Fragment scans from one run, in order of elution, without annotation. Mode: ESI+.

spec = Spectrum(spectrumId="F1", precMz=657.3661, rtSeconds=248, mz_array=np.array([657.366]), intensity_array=np.array([100.00]))

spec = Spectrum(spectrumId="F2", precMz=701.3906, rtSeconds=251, mz_array=np.array([701.392]), intensity_array=np.array([100.00]))

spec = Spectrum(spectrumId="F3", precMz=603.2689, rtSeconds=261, mz_array=np.array([209.048, 227.059, 228.064, 245.069, 246.071, 263.081, 415.164, 416.165, 417.160, 433.174]), intensity_array=np.array([5.49, 51.03, 5.05, 49.58, 7.87, 34.77, 100.00, 14.10, 5.20, 6.00]))

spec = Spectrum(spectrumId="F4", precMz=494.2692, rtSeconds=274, mz_array=np.array([133.087, 144.076, 177.111, 251.084, 491.255, 491.764, 492.255, 494.269]), intensity_array=np.array([4.55, 7.89, 4.47, 4.17, 10.90, 7.78, 5.45, 100.00]))

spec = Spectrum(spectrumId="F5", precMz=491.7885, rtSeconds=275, mz_array=np.array([133.084, 144.077, 177.116, 479.241]), intensity_array=np.array([64.33, 86.62, 100.00, 59.88]))

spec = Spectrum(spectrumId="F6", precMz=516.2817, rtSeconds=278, mz_array=np.array([133.085, 144.076, 166.094, 177.112, 240.111, 514.273, 516.280]), intensity_array=np.array([6.84, 12.74, 4.15, 6.05, 4.71, 5.34, 100.00]))

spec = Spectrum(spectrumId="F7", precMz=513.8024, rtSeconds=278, mz_array=np.array([133.087, 144.074, 166.090, 177.111, 218.094]), intensity_array=np.array([70.18, 100.00, 65.45, 74.56, 47.81]))

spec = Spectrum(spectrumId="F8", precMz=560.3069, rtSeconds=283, mz_array=np.array([133.084, 144.076, 166.088, 177.110, 557.308, 557.805, 560.309]), intensity_array=np.array([4.09, 7.12, 3.59, 4.50, 6.18, 4.18, 100.00]))

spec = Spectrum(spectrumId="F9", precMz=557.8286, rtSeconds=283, mz_array=np.array([133.085, 144.075, 166.088, 177.110]), intensity_array=np.array([93.69, 77.66, 67.35, 100.00]))

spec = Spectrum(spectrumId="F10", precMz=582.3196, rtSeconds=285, mz_array=np.array([133.086, 144.075, 166.088, 177.111, 221.136, 579.324, 579.802, 580.315, 582.320]), intensity_array=np.array([6.17, 6.79, 10.56, 6.09, 5.08, 5.33, 4.50, 3.88, 100.00]))

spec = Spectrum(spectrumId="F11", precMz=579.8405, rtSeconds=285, mz_array=np.array([133.086, 166.088, 177.110]), intensity_array=np.array([100.00, 38.89, 66.46]))

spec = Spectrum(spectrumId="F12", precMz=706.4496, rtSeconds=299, mz_array=np.array([704.449, 706.451]), intensity_array=np.array([3.14, 100.00]))

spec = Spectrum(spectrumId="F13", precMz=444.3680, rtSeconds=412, mz_array=np.array([99.045, 133.102, 149.131, 161.130, 245.223, 263.237, 307.262, 308.265, 325.273, 444.368]), intensity_array=np.array([23.74, 7.73, 6.12, 5.94, 15.52, 6.52, 100.00, 21.57, 13.45, 42.31]))

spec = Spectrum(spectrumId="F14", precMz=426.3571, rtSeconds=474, mz_array=np.array([95.086, 109.101, 307.263, 308.266, 309.270, 426.356]), intensity_array=np.array([5.49, 8.92, 100.00, 23.63, 4.04, 21.35]))

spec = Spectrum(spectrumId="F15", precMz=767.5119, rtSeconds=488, mz_array=np.array([767.420, 767.511]), intensity_array=np.array([1.90, 100.00]))

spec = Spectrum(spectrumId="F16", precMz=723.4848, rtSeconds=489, mz_array=np.array([721.383, 723.485]), intensity_array=np.array([1.00, 100.00]))

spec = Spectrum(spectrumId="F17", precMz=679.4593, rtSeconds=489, mz_array=np.array([133.082, 679.460]), intensity_array=np.array([1.15, 100.00]))

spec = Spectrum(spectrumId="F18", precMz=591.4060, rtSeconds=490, mz_array=np.array([177.113, 591.407]), intensity_array=np.array([1.73, 100.00]))

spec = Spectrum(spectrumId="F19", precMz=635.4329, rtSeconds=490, mz_array=np.array([133.084, 553.299, 635.433]), intensity_array=np.array([0.56, 0.58, 100.00]))

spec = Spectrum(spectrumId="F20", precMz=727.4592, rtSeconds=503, mz_array=np.array([727.460]), intensity_array=np.array([100.00]))

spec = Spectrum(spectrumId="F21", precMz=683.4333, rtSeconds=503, mz_array=np.array([683.432]), intensity_array=np.array([100.00]))

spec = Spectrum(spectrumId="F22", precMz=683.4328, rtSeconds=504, mz_array=np.array([133.084, 683.432]), intensity_array=np.array([1.19, 100.00]))

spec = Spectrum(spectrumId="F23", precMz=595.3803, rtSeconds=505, mz_array=np.array([509.273, 595.380]), intensity_array=np.array([3.67, 100.00]))

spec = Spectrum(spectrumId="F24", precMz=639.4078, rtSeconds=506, mz_array=np.array([553.303, 639.407]), intensity_array=np.array([0.86, 100.00]))

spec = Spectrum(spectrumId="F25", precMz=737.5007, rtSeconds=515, mz_array=np.array([737.500]), intensity_array=np.array([100.00]))

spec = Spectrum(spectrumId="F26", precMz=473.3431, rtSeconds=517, mz_array=np.array([331.189, 473.343]), intensity_array=np.array([3.51, 100.00]))

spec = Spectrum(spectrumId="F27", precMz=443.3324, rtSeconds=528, mz_array=np.array([309.277, 310.282, 311.287, 323.291, 324.322, 441.317, 443.333]), intensity_array=np.array([85.69, 20.97, 3.54, 4.16, 3.70, 31.01, 100.00]))

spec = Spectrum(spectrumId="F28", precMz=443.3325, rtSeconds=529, mz_array=np.array([309.278, 310.281, 311.282, 441.317, 443.333]), intensity_array=np.array([75.59, 34.72, 4.28, 20.12, 100.00]))

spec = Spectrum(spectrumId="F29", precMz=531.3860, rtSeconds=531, mz_array=np.array([529.370, 531.386]), intensity_array=np.array([2.59, 100.00]))

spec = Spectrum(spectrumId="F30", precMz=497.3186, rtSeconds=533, mz_array=np.array([133.088, 144.075, 166.091, 177.113, 221.144, 333.189, 377.210, 481.256, 494.311, 497.317]), intensity_array=np.array([7.48, 10.77, 8.26, 6.88, 5.22, 8.91, 5.85, 8.31, 6.59, 100.00]))

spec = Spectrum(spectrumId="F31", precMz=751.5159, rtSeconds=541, mz_array=np.array([751.515, 751.768]), intensity_array=np.array([100.00, 2.22]))

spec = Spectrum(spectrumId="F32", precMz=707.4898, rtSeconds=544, mz_array=np.array([707.489]), intensity_array=np.array([100.00]))

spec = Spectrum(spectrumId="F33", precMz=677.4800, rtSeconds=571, mz_array=np.array([677.479]), intensity_array=np.array([100.00]))

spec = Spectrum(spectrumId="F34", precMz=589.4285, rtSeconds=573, mz_array=np.array([411.364, 589.427]), intensity_array=np.array([4.17, 100.00]))

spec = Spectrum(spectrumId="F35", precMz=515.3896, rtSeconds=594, mz_array=np.array([171.138, 515.391]), intensity_array=np.array([3.60, 100.00]))

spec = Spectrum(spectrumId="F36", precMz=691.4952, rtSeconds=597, mz_array=np.array([691.495]), intensity_array=np.array([100.00]))

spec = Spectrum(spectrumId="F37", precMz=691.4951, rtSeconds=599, mz_array=np.array([691.495]), intensity_array=np.array([100.00]))

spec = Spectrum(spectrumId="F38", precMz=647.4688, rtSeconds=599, mz_array=np.array([177.112, 647.469]), intensity_array=np.array([1.59, 100.00]))

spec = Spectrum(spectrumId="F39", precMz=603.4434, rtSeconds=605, mz_array=np.array([603.443]), intensity_array=np.array([100.00]))

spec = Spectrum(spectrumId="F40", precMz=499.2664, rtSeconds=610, mz_array=np.array([142.937, 419.298, 496.830, 497.347, 499.265]), intensity_array=np.array([11.36, 5.08, 13.00, 7.82, 100.00]))

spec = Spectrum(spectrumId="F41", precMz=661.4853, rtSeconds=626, mz_array=np.array([661.487]), intensity_array=np.array([100.00]))

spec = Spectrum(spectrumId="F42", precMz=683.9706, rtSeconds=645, mz_array=np.array([133.085, 144.079, 177.112, 188.101, 210.113, 419.234, 421.242]), intensity_array=np.array([100.00, 27.10, 31.23, 25.56, 22.99, 18.87, 30.88]))

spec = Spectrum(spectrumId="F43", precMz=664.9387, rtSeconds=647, mz_array=np.array([133.086, 144.074, 166.090, 177.114, 188.096, 377.205, 421.247, 664.935]), intensity_array=np.array([7.73, 5.86, 6.53, 6.08, 4.84, 4.88, 6.08, 100.00]))

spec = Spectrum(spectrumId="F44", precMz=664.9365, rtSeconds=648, mz_array=np.array([133.085, 166.090, 177.112, 664.935]), intensity_array=np.array([8.06, 11.38, 6.92, 100.00]))

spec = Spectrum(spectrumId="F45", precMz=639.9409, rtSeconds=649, mz_array=np.array([133.086, 144.075, 166.090, 177.112, 210.113, 221.138, 333.186, 377.213, 421.233]), intensity_array=np.array([100.00, 60.25, 34.06, 40.65, 21.57, 23.54, 19.79, 30.30, 26.56]))

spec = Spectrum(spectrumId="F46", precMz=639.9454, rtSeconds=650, mz_array=np.array([133.086, 144.078, 177.111, 188.105, 221.133, 333.194, 421.240, 486.344, 499.357, 557.404]), intensity_array=np.array([100.00, 33.52, 77.78, 31.52, 21.13, 25.15, 20.76, 24.41, 19.49, 20.21]))

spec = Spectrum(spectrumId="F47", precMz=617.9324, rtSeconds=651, mz_array=np.array([102.068, 133.087, 144.074, 166.090, 177.111, 188.101, 210.115, 221.138, 377.212, 615.446]), intensity_array=np.array([9.25, 27.42, 26.86, 25.56, 26.51, 11.94, 9.63, 14.51, 14.77, 100.00]))

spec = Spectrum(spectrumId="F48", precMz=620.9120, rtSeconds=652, mz_array=np.array([144.076, 166.089, 177.111, 333.186, 421.236, 620.912]), intensity_array=np.array([8.03, 7.53, 11.63, 7.37, 7.43, 100.00]))

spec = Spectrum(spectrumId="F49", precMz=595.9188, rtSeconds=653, mz_array=np.array([133.085, 144.076, 166.087, 177.111, 188.100, 210.109, 232.128, 333.189]), intensity_array=np.array([100.00, 29.98, 34.74, 53.56, 44.82, 35.28, 33.42, 41.11]))

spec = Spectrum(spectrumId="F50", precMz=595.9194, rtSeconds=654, mz_array=np.array([133.086, 134.087, 144.077, 166.087, 177.112, 333.189, 377.215, 421.239, 569.313, 571.412]), intensity_array=np.array([47.02, 27.39, 46.80, 65.77, 100.00, 35.62, 36.52, 47.49, 31.05, 28.76]))

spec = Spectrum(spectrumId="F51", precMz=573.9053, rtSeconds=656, mz_array=np.array([133.086, 144.076, 177.113, 188.104, 221.137, 333.184, 377.210, 471.330, 569.303, 571.409]), intensity_array=np.array([100.00, 72.61, 48.24, 37.99, 54.39, 28.12, 30.74, 24.39, 26.64, 28.49]))

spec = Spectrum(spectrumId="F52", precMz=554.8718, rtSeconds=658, mz_array=np.array([133.084, 144.075, 177.111, 554.874]), intensity_array=np.array([10.96, 10.89, 10.96, 100.00]))

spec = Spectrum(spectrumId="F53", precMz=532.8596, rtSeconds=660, mz_array=np.array([144.076, 177.114, 532.859]), intensity_array=np.array([13.23, 14.12, 100.00]))

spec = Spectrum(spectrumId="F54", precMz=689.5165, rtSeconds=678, mz_array=np.array([689.516]), intensity_array=np.array([100.00]))

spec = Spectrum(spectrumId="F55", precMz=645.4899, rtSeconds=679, mz_array=np.array([643.482, 645.490]), intensity_array=np.array([1.06, 100.00]))

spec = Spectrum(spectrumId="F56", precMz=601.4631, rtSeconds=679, mz_array=np.array([599.321, 601.464]), intensity_array=np.array([1.54, 100.00]))

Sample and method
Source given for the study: Homo sapiens
Acquired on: maXis
Preparation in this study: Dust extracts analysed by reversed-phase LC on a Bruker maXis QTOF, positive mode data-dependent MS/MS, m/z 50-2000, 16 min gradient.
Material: child mattress dust
Health: no asthma
Data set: Mattress Dust
